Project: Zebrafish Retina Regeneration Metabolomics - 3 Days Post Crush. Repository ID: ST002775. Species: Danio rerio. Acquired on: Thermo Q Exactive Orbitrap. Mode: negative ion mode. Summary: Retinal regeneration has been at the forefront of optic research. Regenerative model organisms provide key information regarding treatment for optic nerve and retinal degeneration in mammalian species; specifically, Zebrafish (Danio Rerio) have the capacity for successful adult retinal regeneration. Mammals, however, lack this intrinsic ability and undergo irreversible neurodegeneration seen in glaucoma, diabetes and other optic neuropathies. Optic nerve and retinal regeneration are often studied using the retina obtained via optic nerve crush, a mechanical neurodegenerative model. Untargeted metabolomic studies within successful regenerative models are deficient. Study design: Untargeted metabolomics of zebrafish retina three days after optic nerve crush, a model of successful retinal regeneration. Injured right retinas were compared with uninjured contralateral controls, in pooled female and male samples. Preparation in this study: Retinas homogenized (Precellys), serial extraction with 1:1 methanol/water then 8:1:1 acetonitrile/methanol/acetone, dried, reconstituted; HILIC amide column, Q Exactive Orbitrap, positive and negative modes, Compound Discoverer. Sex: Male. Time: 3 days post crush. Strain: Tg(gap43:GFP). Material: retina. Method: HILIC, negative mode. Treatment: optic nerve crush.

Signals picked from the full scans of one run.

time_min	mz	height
7.46	133.013	7.1e6
7.46	362.052	3.8e6
7.48	216.854	4.5e6
7.48	176.936	3.5e6
7.48	320.063	1.8e6
7.50	174.946	1.5e7
7.50	196.895	1.3e7
7.50	194.946	1.1e7
7.50	254.914	4.1e6
7.50	252.925	2.4e6
7.50	197.895	1.4e6
7.51	274.873	3.6e6
7.51	96.959	2.0e6
7.51	216.929	1.4e6
7.53	96.968	1.4e7
7.57	194.927	3.7e7
7.57	96.959	3.2e7
7.57	194.937	4.9e6
7.57	119.034	4.7e6
7.57	174.937	4.4e6
7.57	196.923	3.2e6
7.57	196.885	2.9e6
7.60	356.991	1.6e6
7.65	357.000	2.8e6
7.65	176.936	2.0e6
7.67	259.023	1.3e7
7.67	132.029	4.9e6
7.67	254.914	2.3e6
7.69	174.946	1.2e7
7.69	96.969	1.0e7
7.69	289.034	2.3e6
7.74	133.013	7.2e6
7.74	216.854	4.8e6
7.74	191.020	2.3e6
7.76	252.925	2.4e6
7.79	119.034	4.6e6
7.79	308.100	1.5e6
7.83	116.928	2.5e7
7.83	155.001	4.9e6
7.90	96.969	6.4e6
7.91	116.928	2.8e7
7.91	132.029	8.2e6
7.93	155.001	5.0e6
7.97	217.003	2.0e6
7.97	275.089	1.8e6
8.00	117.928	3.3e6
8.02	203.056	3.0e6
8.05	116.928	2.8e7
8.05	141.016	1.2e7
8.07	194.906	1.3e7
8.07	195.906	1.8e6
8.12	147.029	4.4e6
8.16	155.001	5.0e6
8.18	141.016	1.4e7
8.21	116.928	2.4e7
8.23	155.001	5.0e6
8.23	310.903	1.6e6
8.25	154.062	4.3e6
8.33	141.016	1.4e7
8.33	208.935	2.5e6
8.35	133.013	7.4e6
8.37	172.957	5.4e6
8.37	155.001	5.0e6
8.37	119.034	4.6e6
8.40	179.124	3.7e6
8.42	154.062	5.3e6
8.47	119.034	4.3e6
8.51	116.928	2.3e7
8.51	133.013	8.2e6
8.53	272.884	2.4e6
8.53	239.115	1.5e6
8.59	116.928	2.2e7
8.59	145.098	1.8e6
8.65	119.034	4.4e6
8.66	116.928	2.1e7
8.70	141.016	1.4e7
8.70	217.003	2.7e6
8.82	116.928	2.1e7
8.84	305.069	2.4e6
8.84	320.063	2.3e6
8.86	133.013	7.0e6
8.87	116.928	2.1e7
8.87	141.016	1.4e7
8.91	155.001	4.5e6
8.94	141.016	1.4e7
8.98	119.034	4.5e6
9.00	141.016	1.5e7
9.01	116.928	2.0e7
9.01	234.976	3.0e6
9.07	155.001	4.4e6
9.08	133.013	4.4e6
9.10	141.016	1.5e7
9.12	116.928	2.0e7
9.17	116.928	2.0e7
9.22	119.034	4.3e6
9.24	141.016	1.5e7
9.24	155.001	4.3e6
9.29	119.034	4.3e6
9.33	155.001	4.1e6
9.35	201.025	4.6e6
9.36	158.939	2.2e6
9.38	141.016	1.5e7
9.38	154.062	6.2e6
9.43	141.016	1.5e7
9.45	154.062	8.4e6
9.47	116.928	1.9e7
9.52	116.928	1.8e7
9.57	116.928	1.7e7
9.59	116.928	1.8e7
9.59	141.016	1.5e7
9.66	119.034	4.3e6
9.66	155.001	3.9e6
9.68	116.928	1.8e7
9.68	154.062	1.2e7
9.71	116.928	1.7e7
9.73	158.939	2.1e6
9.76	154.062	1.2e7
9.76	133.013	4.7e6
9.76	119.034	4.4e6
9.78	141.016	1.5e7
9.87	217.003	8.4e6
9.90	119.034	4.4e6
9.92	155.001	3.9e6
9.96	141.016	1.6e7
9.96	154.062	1.0e7
10.01	116.928	1.6e7
10.03	158.939	1.9e6
10.10	116.928	1.5e7
10.10	155.001	3.8e6
10.11	141.016	1.5e7
10.24	141.016	1.6e7
10.24	155.001	3.6e6
10.25	116.928	1.6e7
10.25	133.013	4.7e6
10.25	158.939	2.0e6
10.30	155.001	3.6e6
10.41	141.016	1.6e7
10.46	141.016	1.6e7
10.46	235.974	3.8e6
10.48	155.001	3.7e6
10.57	155.001	3.7e6
10.72	141.016	1.7e7
10.72	116.928	1.5e7
10.72	155.001	3.7e6
10.83	217.003	6.2e6
10.83	133.013	3.8e6
10.83	158.939	2.1e6
10.90	155.001	3.6e6
10.92	141.016	1.6e7
10.93	116.928	1.5e7
10.93	119.034	4.5e6
11.04	155.001	4.0e6
11.06	141.016	1.4e7
11.07	116.928	2.0e7
11.25	155.001	5.0e6
11.28	158.939	3.4e6
11.33	116.928	3.7e7
11.37	155.001	5.6e6
11.37	158.939	4.4e6
11.39	119.034	4.1e6
11.49	116.928	4.7e7
11.49	158.938	6.8e6
11.56	155.001	6.8e6
11.56	114.933	2.7e6
11.56	101.060	1.7e6
11.60	292.892	1.6e6
11.61	116.928	5.9e7
11.61	158.938	1.4e7
11.61	159.939	1.7e6
11.63	310.903	3.7e6
11.72	116.928	6.7e7
11.79	158.938	3.5e7
11.81	155.001	1.1e7
11.82	116.928	7.7e7
11.82	117.928	8.7e6
11.82	159.939	5.1e6
11.82	232.925	4.7e6
11.82	216.854	2.9e6
11.84	114.933	3.7e6
11.84	121.029	1.8e6
11.88	117.928	8.5e6
11.91	158.938	4.7e7
11.91	133.013	7.4e6
11.91	159.939	5.2e6
11.91	119.034	3.7e6
12.00	158.938	5.0e7
12.08	116.928	7.4e7
12.10	133.013	8.5e6
12.10	159.939	6.1e6
12.10	114.933	3.8e6
12.17	119.034	3.6e6
12.17	89.023	2.0e6
12.19	158.938	5.0e7
12.19	155.001	9.1e6
12.28	117.928	7.3e6
12.29	116.928	6.9e7
12.29	158.938	5.3e7
12.29	155.001	9.3e6
12.29	121.029	2.1e6
12.29	89.023	2.0e6
12.31	156.944	2.8e6
12.31	160.937	1.5e6
12.42	133.013	9.0e6
12.42	155.001	8.7e6
12.47	158.938	5.3e7
12.47	155.001	8.3e6
12.49	116.928	6.4e7
12.49	159.939	6.0e6
12.61	89.023	2.0e6
12.63	159.939	5.8e6
12.68	116.928	6.1e7
12.68	158.938	5.0e7
12.70	141.016	6.0e6
12.71	133.013	8.9e6
12.78	159.939	6.1e6
12.78	182.988	3.0e6
12.85	158.938	5.2e7
12.89	116.928	5.4e7
12.96	159.939	6.2e6
12.97	116.928	5.9e7
12.97	158.938	5.2e7
13.01	155.001	7.5e6
13.01	119.034	3.5e6
13.03	84.008	1.7e6
13.08	117.928	6.1e6
13.08	134.894	1.4e6
13.11	133.013	9.0e6
13.11	155.001	7.1e6
13.17	84.008	1.7e6
13.22	159.939	5.4e6
13.27	155.001	7.1e6
13.27	117.928	6.2e6
13.29	159.939	5.8e6
13.43	159.939	5.6e6
13.45	116.928	5.5e7
13.45	158.938	5.0e7
13.55	116.928	5.4e7
13.55	155.001	7.0e6
13.57	133.013	9.4e6
13.64	84.008	1.9e6
13.72	216.854	1.9e6
13.74	158.938	4.9e7
13.74	155.001	6.9e6
13.74	159.939	5.6e6
13.74	156.944	2.5e6
13.83	116.928	5.0e7
13.85	119.034	3.5e6
13.86	116.928	5.1e7
13.86	155.001	6.9e6
13.90	134.894	1.6e6
13.95	117.928	5.7e6
14.07	116.928	5.2e7
14.07	158.938	4.8e7
14.07	159.939	5.4e6
14.14	159.939	5.2e6
14.16	155.001	6.8e6
14.25	116.928	5.3e7
14.25	158.938	4.8e7
14.25	159.939	5.3e6
14.32	116.928	5.2e7
14.32	133.013	9.7e6
14.32	216.854	1.7e6
14.35	119.034	3.4e6
14.44	155.001	6.8e6
14.54	116.928	5.1e7
14.54	133.013	1.0e7
14.54	159.939	5.4e6
14.56	155.001	7.1e6
14.56	119.034	3.5e6
14.68	159.939	5.1e6
14.79	117.928	5.2e6
14.91	116.928	5.1e7
14.91	155.001	7.0e6
14.91	159.939	5.5e6
14.95	119.034	3.4e6
14.96	133.013	9.4e6
